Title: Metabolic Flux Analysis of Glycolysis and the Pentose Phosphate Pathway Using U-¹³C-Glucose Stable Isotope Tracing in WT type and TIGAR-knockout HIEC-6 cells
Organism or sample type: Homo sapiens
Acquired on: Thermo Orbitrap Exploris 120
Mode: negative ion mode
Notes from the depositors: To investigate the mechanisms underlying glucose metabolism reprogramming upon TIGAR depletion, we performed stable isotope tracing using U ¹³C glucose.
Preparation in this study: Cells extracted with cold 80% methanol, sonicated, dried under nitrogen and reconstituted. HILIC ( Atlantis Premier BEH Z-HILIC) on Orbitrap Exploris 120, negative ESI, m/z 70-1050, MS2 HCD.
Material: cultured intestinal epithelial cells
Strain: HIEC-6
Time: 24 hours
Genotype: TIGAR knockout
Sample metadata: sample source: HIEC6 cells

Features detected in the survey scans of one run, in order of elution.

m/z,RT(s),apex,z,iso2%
573.2195,277,9.5e5,1,6
152.9958,277,7.0e5,-,-
576.2296,277,6.1e5,1,-
168.0431,277,5.7e5,-,-
737.2257,277,5.1e5,1,-
401.1298,277,4.5e5,-,-
658.2328,277,3.4e5,1,-
830.3221,277,2.8e5,1,-
391.1591,277,2.4e5,-,-
308.0979,277,2.3e5,-,-
243.0768,277,2.1e5,-,-
433.0551,277,2.0e5,-,-
378.1517,277,2.0e6,1,4
113.0357,277,1.3e6,1,5
114.0197,277,6.0e5,-,-
388.1490,277,5.5e5,-,-
285.0817,277,4.5e5,-,-
384.1719,277,4.4e5,-,-
292.0722,277,2.0e5,-,-
257.0431,277,2.5e5,-,-
102.0561,277,2.4e5,-,-
246.9871,277,2.3e5,-,-
245.0756,278,2.1e6,1,-
72.0091,278,5.3e5,-,-
95.0251,278,2.1e5,-,-
361.1381,278,1.7e6,1,4
364.1482,278,5.7e5,1,-
107.0454,278,7.3e5,-,-
261.0809,278,2.3e5,1,-
144.0278,279,2.9e5,-,-
234.0699,279,1.8e6,1,-
144.9441,279,3.4e5,-,-
201.0493,279,2.4e5,-,-
145.0619,279,1.7e6,-,-
186.0384,279,1.3e6,-,-
281.0868,279,1.0e6,1,-
72.0091,279,9.8e5,-,-
232.0570,279,3.2e5,-,-
371.0380,279,2.9e5,-,-
219.9761,279,5.0e5,1,7
